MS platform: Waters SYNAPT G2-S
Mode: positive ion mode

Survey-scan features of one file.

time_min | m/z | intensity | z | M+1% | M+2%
0.37 | 192.947 | 7.4e2 | - | - | -
0.62 | 144.992 | 1.8e3 | - | - | -
0.70 | 171.149 | 1.5e3 | - | - | -
0.76 | 335.095 | 2.8e3 | - | - | -
0.76 | 130.086 | 2.5e3 | - | - | -
0.76 | 332.097 | 1.4e3 | - | - | -
0.84 | 123.056 | 2.6e3 | - | - | -
0.84 | 187.108 | 2.6e3 | - | - | -
0.84 | 155.081 | 2.5e3 | - | - | -
0.84 | 114.092 | 2.5e3 | - | - | -
0.84 | 169.061 | 2.3e3 | - | - | -
0.84 | 159.077 | 2.2e3 | - | - | -
0.84 | 184.096 | 2.2e3 | - | - | -
0.84 | 170.080 | 2.2e3 | - | - | -
0.84 | 154.061 | 2.1e3 | - | - | -
0.84 | 255.095 | 2.0e3 | - | - | -
0.84 | 124.039 | 2.0e3 | - | - | -
0.84 | 146.028 | 1.7e3 | - | - | -
0.84 | 245.077 | 1.5e3 | - | - | -
0.84 | 197.054 | 1.3e3 | - | - | -
0.84 | 200.091 | 1.3e3 | - | - | -
0.84 | 162.077 | 1.3e3 | - | - | -
0.90 | 226.069 | 3.0e3 | - | - | -
0.90 | 130.066 | 2.6e3 | - | - | -
0.90 | 242.014 | 7.8e2 | - | - | -
0.98 | 136.015 | 2.9e3 | - | - | -
0.98 | 132.988 | 2.7e3 | - | - | -
0.98 | 150.019 | 1.1e3 | - | - | -
0.98 | 145.967 | 6.7e2 | - | - | -
0.98 | 223.937 | 6.1e2 | - | - | -
1.04 | 185.103 | 2.3e3 | - | - | -
1.04 | 224.053 | 1.5e3 | - | - | -
1.04 | 354.128 | 1.3e3 | - | - | -
1.04 | 173.961 | 1.2e3 | - | - | -
1.04 | 284.074 | 1.1e3 | - | - | -
1.04 | 385.123 | 8.2e2 | - | - | -
1.04 | 235.080 | 7.8e2 | - | - | -
1.04 | 256.117 | 7.0e2 | - | - | -
1.04 | 206.012 | 4.7e2 | - | - | -
1.04 | 131.951 | 4.4e2 | - | - | -
1.10 | 353.083 | 3.1e3 | 1 | 25 | -
1.10 | 197.005 | 1.8e3 | - | - | -
1.10 | 230.081 | 1.6e3 | - | - | -
1.10 | 349.139 | 1.6e3 | - | - | -
1.10 | 350.122 | 1.5e3 | - | - | -
1.10 | 229.097 | 1.3e3 | - | - | -
1.10 | 331.130 | 1.1e3 | - | - | -
1.10 | 163.087 | 1.0e3 | - | - | -
1.10 | 208.060 | 8.6e2 | - | - | -
1.10 | 124.991 | 8.4e2 | - | - | -
1.10 | 184.075 | 8.4e2 | - | - | -
1.10 | 376.111 | 7.2e2 | - | - | -
1.10 | 405.105 | 4.8e2 | - | - | -
1.18 | 101.060 | 2.8e3 | - | - | -
1.18 | 276.071 | 2.7e3 | - | - | -
1.18 | 181.097 | 2.7e3 | - | - | -
1.18 | 227.139 | 1.9e3 | - | - | -
1.18 | 194.960 | 1.7e3 | - | - | -
1.18 | 230.138 | 8.5e2 | - | - | -
1.18 | 176.036 | 7.0e2 | - | - | -
1.18 | 254.079 | 5.9e2 | - | - | -
1.24 | 119.017 | 3.0e3 | - | - | -
1.24 | 325.052 | 2.8e3 | - | - | -
1.24 | 168.029 | 2.6e3 | - | - | -
1.24 | 213.123 | 2.3e3 | - | - | -
1.24 | 288.119 | 2.2e3 | - | - | -
1.24 | 442.106 | 2.1e3 | - | - | -
1.24 | 191.038 | 1.9e3 | - | - | -
1.24 | 261.145 | 1.8e3 | - | - | -
1.24 | 310.099 | 1.6e3 | - | - | -
1.24 | 281.072 | 1.5e3 | - | - | -
1.24 | 224.103 | 7.8e2 | - | - | -
1.24 | 251.982 | 4.5e2 | - | - | -
1.24 | 254.085 | 4.4e2 | - | - | -
1.32 | 367.063 | 3.0e3 | - | - | -
1.32 | 236.017 | 2.6e3 | - | - | -
1.32 | 121.065 | 2.3e3 | - | - | -
1.32 | 142.123 | 1.9e3 | - | - | -
1.32 | 245.160 | 1.8e3 | - | - | -
1.32 | 185.091 | 1.1e3 | - | - | -
1.32 | 214.034 | 1.0e3 | - | - | -
1.32 | 406.095 | 6.0e2 | - | - | -
1.32 | 177.053 | 4.9e2 | - | - | -
1.37 | 151.062 | 2.2e3 | - | - | -
1.37 | 242.064 | 1.5e3 | - | - | -
1.37 | 136.931 | 1.5e3 | - | - | -
1.37 | 237.085 | 1.4e3 | - | - | -
1.37 | 215.971 | 5.6e2 | - | - | -
1.37 | 231.134 | 4.8e2 | - | - | -
1.37 | 193.930 | 3.7e2 | - | - | -
1.45 | 326.086 | 3.0e3 | - | - | -
1.45 | 108.045 | 2.6e3 | - | - | -
1.45 | 190.017 | 2.2e3 | - | - | -
1.45 | 185.092 | 1.9e3 | - | - | -
1.45 | 253.116 | 1.8e3 | - | - | -
1.45 | 185.042 | 1.7e3 | - | - | -
1.45 | 273.059 | 1.1e3 | - | - | -
1.45 | 143.003 | 6.5e2 | - | - | -
1.45 | 276.180 | 4.8e2 | - | - | -
1.51 | 186.056 | 2.6e3 | - | - | -
1.51 | 148.040 | 2.0e3 | - | - | -
1.51 | 341.096 | 1.2e3 | - | - | -
1.51 | 234.085 | 1.1e3 | - | - | -
1.51 | 269.160 | 8.2e2 | - | - | -
1.51 | 182.998 | 5.1e2 | - | - | -
1.57 | 341.048 | 2.8e3 | - | - | -
1.57 | 112.076 | 2.6e3 | - | - | -
1.57 | 199.059 | 2.2e3 | - | - | -
1.57 | 217.070 | 2.0e3 | - | - | -
1.57 | 381.018 | 2.0e3 | - | - | -
1.57 | 279.094 | 1.9e3 | - | - | -
1.57 | 243.075 | 1.9e3 | - | - | -
1.57 | 321.080 | 9.7e2 | - | - | -
1.57 | 195.912 | 8.8e2 | - | - | -
1.57 | 300.051 | 8.3e2 | - | - | -
1.57 | 137.988 | 6.5e2 | - | - | -
1.57 | 261.053 | 3.7e2 | - | - | -
1.65 | 384.187 | 2.5e3 | - | - | -
1.65 | 162.022 | 2.2e3 | - | - | -
1.65 | 251.137 | 2.0e3 | - | - | -
1.65 | 155.082 | 1.5e3 | - | - | -
1.65 | 140.034 | 1.5e3 | - | - | -
1.65 | 249.054 | 1.4e3 | - | - | -
1.65 | 429.095 | 6.8e2 | - | - | -
1.65 | 294.106 | 4.4e2 | - | - | -
1.70 | 113.964 | 8.2e2 | - | - | -
1.78 | 220.062 | 2.8e3 | - | - | -
1.78 | 217.103 | 2.5e3 | - | - | -
1.84 | 180.102 | 3.0e3 | - | - | -
1.84 | 215.139 | 1.8e3 | - | - | -
1.84 | 169.073 | 1.3e3 | - | - | -
1.92 | 226.069 | 3.1e3 | - | - | -
1.92 | 224.091 | 2.9e3 | - | - | -
1.92 | 124.076 | 2.8e3 | - | - | -
1.92 | 234.077 | 2.5e3 | - | - | -
1.92 | 178.086 | 2.5e3 | - | - | -
1.92 | 138.092 | 2.5e3 | - | - | -
1.92 | 218.081 | 2.4e3 | - | - | -
1.92 | 241.119 | 2.0e3 | - | - | -
1.92 | 183.067 | 2.0e3 | - | - | -
1.92 | 253.067 | 1.9e3 | - | - | -
1.92 | 288.087 | 1.9e3 | - | - | -
1.92 | 222.113 | 1.9e3 | - | - | -
1.92 | 193.097 | 1.7e3 | - | - | -
1.92 | 140.071 | 1.6e3 | - | - | -
1.98 | 178.050 | 2.9e3 | - | - | -
1.98 | 299.109 | 2.1e3 | - | - | -
1.98 | 100.076 | 2.0e3 | - | - | -
1.98 | 413.105 | 1.5e3 | - | - | -
2.04 | 281.148 | 2.5e3 | - | - | -
2.04 | 210.112 | 2.5e3 | - | - | -
2.04 | 169.049 | 1.6e3 | - | - | -
2.04 | 191.082 | 1.4e3 | - | - | -
2.13 | 330.166 | 2.9e3 | - | - | -
2.13 | 210.076 | 2.8e3 | - | - | -
2.13 | 339.068 | 2.2e3 | - | - | -
2.13 | 252.122 | 2.2e3 | - | - | -
2.13 | 134.097 | 2.0e3 | - | - | -
2.13 | 223.108 | 2.0e3 | - | - | -
2.13 | 304.120 | 1.8e3 | - | - | -
2.13 | 382.113 | 1.5e3 | - | - | -
2.13 | 218.117 | 1.4e3 | - | - | -
2.13 | 234.113 | 1.2e3 | - | - | -
2.13 | 233.128 | 1.0e3 | - | - | -
2.19 | 205.048 | 3.1e3 | - | - | -
2.19 | 133.065 | 3.1e3 | - | - | -
2.19 | 341.083 | 2.9e3 | - | - | -
2.19 | 439.121 | 2.9e3 | - | - | -
2.19 | 119.086 | 2.4e3 | - | - | -
2.19 | 278.103 | 2.0e3 | - | - | -
2.19 | 215.089 | 2.0e3 | - | - | -
2.19 | 204.102 | 1.9e3 | - | - | -
2.19 | 232.097 | 1.5e3 | - | - | -
2.19 | 443.151 | 1.5e3 | - | - | -
2.19 | 280.118 | 1.2e3 | - | - | -
2.27 | 251.090 | 3.2e3 | - | - | -
2.27 | 244.060 | 3.2e3 | - | - | -
2.27 | 383.094 | 2.5e3 | - | - | -
2.27 | 247.095 | 2.1e3 | - | - | -
2.27 | 441.171 | 1.9e3 | - | - | -
2.27 | 189.090 | 1.9e3 | - | - | -
2.27 | 205.122 | 1.4e3 | - | - | -
2.27 | 369.114 | 1.4e3 | - | - | -
2.27 | 153.091 | 1.0e3 | - | - | -
2.33 | 345.115 | 2.9e3 | - | - | -
2.33 | 314.195 | 2.8e3 | - | - | -
2.33 | 344.115 | 2.6e3 | - | - | -
2.33 | 169.086 | 2.5e3 | - | - | -
2.33 | 246.075 | 2.3e3 | - | - | -
2.33 | 121.065 | 2.1e3 | - | - | -
2.33 | 209.153 | 2.1e3 | - | - | -
2.33 | 191.143 | 1.8e3 | - | - | -
2.33 | 151.112 | 1.6e3 | - | - | -
2.33 | 351.142 | 1.5e3 | - | - | -
2.33 | 415.156 | 1.3e3 | - | - | -
2.41 | 288.126 | 3.0e3 | - | - | -
2.47 | 231.063 | 3.1e3 | - | - | -
2.47 | 385.109 | 2.8e3 | - | - | -
2.47 | 467.187 | 2.4e3 | - | - | -
2.47 | 278.141 | 1.8e3 | - | - | -
